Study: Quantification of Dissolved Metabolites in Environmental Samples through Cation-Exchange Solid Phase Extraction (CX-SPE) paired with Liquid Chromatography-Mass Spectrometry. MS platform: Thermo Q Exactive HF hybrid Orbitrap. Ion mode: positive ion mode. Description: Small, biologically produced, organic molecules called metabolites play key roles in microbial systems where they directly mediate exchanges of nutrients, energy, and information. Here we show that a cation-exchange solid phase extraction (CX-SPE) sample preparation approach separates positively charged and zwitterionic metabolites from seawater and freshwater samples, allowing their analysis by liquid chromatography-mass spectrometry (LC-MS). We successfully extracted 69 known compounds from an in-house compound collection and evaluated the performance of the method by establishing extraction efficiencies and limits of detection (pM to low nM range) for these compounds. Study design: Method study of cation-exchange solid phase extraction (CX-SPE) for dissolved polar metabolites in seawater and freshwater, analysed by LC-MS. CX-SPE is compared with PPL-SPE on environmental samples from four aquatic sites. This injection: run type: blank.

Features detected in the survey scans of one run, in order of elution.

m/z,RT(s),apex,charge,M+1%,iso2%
461.139,140,5.1e4,-,-,-
382.201,140,3.3e4,-,-,-
102.055,140,2.3e4,-,-,-
100.051,140,2.3e4,-,-,-
127.050,140,2.1e4,-,-,-
164.067,140,2.1e4,-,-,-
140.118,140,1.8e4,-,-,-
477.227,140,1.8e4,-,-,-
113.046,140,1.7e4,-,-,-
523.232,140,1.6e4,-,-,-
505.222,141,8.1e4,1,33,-
336.148,141,5.7e4,-,-,-
447.160,141,5.3e4,-,-,-
615.262,141,3.9e4,-,-,-
524.216,141,3.4e4,-,-,-
252.138,141,3.3e4,-,-,-
236.081,141,2.8e4,-,-,-
421.049,141,2.2e4,-,-,-
613.246,141,2.1e4,-,-,-
369.101,141,2.1e4,-,-,-
422.203,141,2.1e4,-,-,-
475.143,141,2.0e4,-,-,-
254.064,141,1.9e4,-,-,-
329.280,142,4.7e4,-,-,-
221.017,142,4.3e4,-,-,-
229.118,142,4.1e4,-,-,-
354.337,142,4.1e4,-,-,-
578.275,142,4.0e4,-,-,-
216.095,142,2.9e4,-,-,-
352.321,142,2.1e4,-,-,-
172.110,142,2.1e4,-,-,-
318.155,142,2.1e4,-,-,-
119.040,142,2.0e4,-,-,-
504.124,142,2.0e4,-,-,-
398.265,142,1.7e4,-,-,-
179.990,142,1.6e4,-,-,-
410.184,143,3.3e4,-,-,-
281.150,143,3.0e4,-,-,-
354.051,143,2.8e4,-,-,-
399.347,143,2.8e4,-,-,-
153.077,143,2.7e4,-,-,-
467.147,143,2.5e4,-,-,-
406.057,143,2.5e4,-,-,-
439.211,143,2.2e4,-,-,-
178.108,143,1.8e4,-,-,-
153.066,143,1.8e4,-,-,-
111.075,143,1.7e4,-,-,-
656.254,144,6.7e4,1,21,-
126.078,144,4.1e4,-,-,-
391.190,144,3.1e4,-,-,-
214.127,144,2.7e4,-,-,-
256.984,144,2.6e4,-,-,-
249.124,144,2.4e4,-,-,-
579.688,144,2.4e4,-,-,-
144.928,144,2.2e4,-,-,-
61.049,144,2.2e4,-,-,-
383.134,144,2.1e4,-,-,-
135.102,144,1.9e4,-,-,-
371.229,144,1.8e4,-,-,-
119.086,144,1.6e4,-,-,-
197.017,145,3.6e4,-,-,-
505.121,145,2.8e4,-,-,-
140.986,145,2.0e4,-,-,-
385.197,146,2.5e4,-,-,-
178.986,146,2.3e4,-,-,-
155.087,146,1.9e4,-,-,-
215.103,146,1.9e4,-,-,-
82.049,146,1.8e4,-,-,-
240.142,146,1.7e4,-,-,-
215.088,146,1.6e4,-,-,-
209.013,146,1.6e4,-,-,-
234.185,146,1.6e4,-,-,-
256.264,146,1.6e4,-,-,-
231.084,147,2.8e4,-,-,-
211.294,147,2.8e4,-,-,-
267.155,147,2.7e4,-,-,-
212.901,147,2.4e4,-,-,-
191.092,147,2.3e4,-,-,-
304.176,147,1.8e4,-,-,-
94.053,150,1.5e4,-,-,-
176.118,150,1.4e4,-,-,-
115.051,150,1.3e4,-,-,-
121.040,151,7.6e4,-,-,-
87.045,151,2.0e4,-,-,-
246.134,151,1.9e4,-,-,-
101.108,151,1.7e4,-,-,-
140.071,152,1.8e4,-,-,-
152.118,152,1.8e4,-,-,-
105.070,152,1.6e4,-,-,-
243.113,153,3.3e4,-,-,-
340.123,153,2.6e4,-,-,-
194.129,153,2.0e4,-,-,-
88.022,154,1.6e4,-,-,-
436.343,154,1.5e4,-,-,-
139.050,155,7.6e4,-,-,-
202.180,155,2.9e4,-,-,-
298.176,155,1.5e4,-,-,-
127.062,156,2.4e4,-,-,-
316.176,156,2.2e4,-,-,-
406.204,156,1.8e4,-,-,-
153.066,156,1.7e4,-,-,-
185.129,156,1.4e4,-,-,-
352.321,156,1.4e4,-,-,-
708.512,157,1.9e4,-,-,-
159.031,157,1.5e4,-,-,-
135.044,157,1.5e4,-,-,-
341.087,157,1.5e4,-,-,-
397.398,157,1.5e4,-,-,-
257.165,157,1.4e4,-,-,-
79.042,157,3.7e4,-,-,-
141.114,157,2.0e4,-,-,-
117.103,157,1.7e4,-,-,-
218.211,157,1.7e4,-,-,-
137.082,158,3.4e4,-,-,-
225.123,158,1.9e4,-,-,-
226.108,158,1.7e4,-,-,-
258.243,158,1.5e4,-,-,-
289.249,158,1.3e4,-,-,-
407.050,161,3.2e4,-,-,-
186.149,161,1.8e4,-,-,-
318.170,161,1.7e4,-,-,-
398.265,161,1.5e4,-,-,-
124.040,162,2.3e4,-,-,-
504.124,162,2.1e4,-,-,-
151.092,162,1.9e4,-,-,-
452.322,162,1.9e4,-,-,-
156.138,162,1.9e4,-,-,-
319.055,162,1.7e4,-,-,-
150.092,163,1.8e4,-,-,-
78.956,163,1.8e4,-,-,-
289.176,163,1.7e4,-,-,-
259.166,163,1.6e4,-,-,-
220.170,164,2.1e4,-,-,-
283.166,164,1.6e4,-,-,-
130.065,164,1.2e4,-,-,-
163.123,165,1.8e4,-,-,-
251.991,166,6.9e4,-,-,-
223.977,166,6.7e4,-,-,-
506.040,166,2.9e4,-,-,-
371.229,166,2.1e4,-,-,-
383.134,166,2.1e4,-,-,-
179.064,166,2.0e4,-,-,-
138.055,166,2.0e4,-,-,-
164.093,166,1.6e4,-,-,-
193.159,166,1.6e4,-,-,-
179.035,167,8.4e4,-,-,-
372.961,167,7.9e4,-,-,-
399.972,167,7.5e4,-,-,-
620.943,167,4.5e4,-,-,-
181.033,167,3.4e4,-,-,-
418.019,167,2.8e4,-,-,-
339.921,167,2.3e4,-,-,-
180.113,167,2.0e4,-,-,-
119.086,167,1.9e4,-,-,-
170.027,167,1.6e4,-,-,-
241.003,167,1.5e4,-,-,-
89.080,167,1.3e4,-,-,-
500.922,168,6.8e4,-,-,-
502.920,168,6.4e4,-,-,-
149.014,168,6.1e4,-,-,-
416.021,168,5.7e4,-,-,-
464.993,168,4.7e4,-,-,-
398.994,168,4.6e4,-,-,-
237.911,168,4.6e4,-,-,-
189.020,168,3.8e4,-,-,-
254.938,168,3.5e4,-,-,-
442.869,168,3.3e4,-,-,-
517.950,168,3.0e4,-,-,-
444.868,168,2.2e4,-,-,-
195.113,168,1.9e4,-,-,-
680.995,169,6.5e4,-,-,-
357.967,169,4.9e4,-,-,-
384.978,169,4.7e4,-,-,-
103.956,169,4.6e4,-,-,-
466.991,169,3.8e4,-,-,-
443.032,169,3.6e4,-,-,-
400.992,169,3.0e4,-,-,-
267.968,169,2.4e4,-,-,-
279.159,169,2.2e4,-,-,-
269.966,169,2.2e4,-,-,-
140.107,169,2.2e4,-,-,-
121.966,169,2.2e4,-,-,-
105.954,169,2.1e4,-,-,-
170.118,169,2.0e4,-,-,-
152.949,169,2.0e4,-,-,-
406.204,169,1.7e4,-,-,-
151.012,170,2.6e4,-,-,-
120.081,170,1.7e4,-,-,-
359.966,171,2.6e4,-,-,-
318.170,171,2.2e4,-,-,-
536.165,171,2.0e4,-,-,-
141.066,171,2.0e4,-,-,-
695.145,171,1.9e4,-,-,-
140.143,174,1.9e4,-,-,-
421.233,174,1.8e4,-,-,-
163.087,174,1.5e4,-,-,-
149.060,175,1.9e4,-,-,-
152.118,175,1.9e4,-,-,-
89.060,175,1.7e4,-,-,-
299.160,175,1.6e4,-,-,-
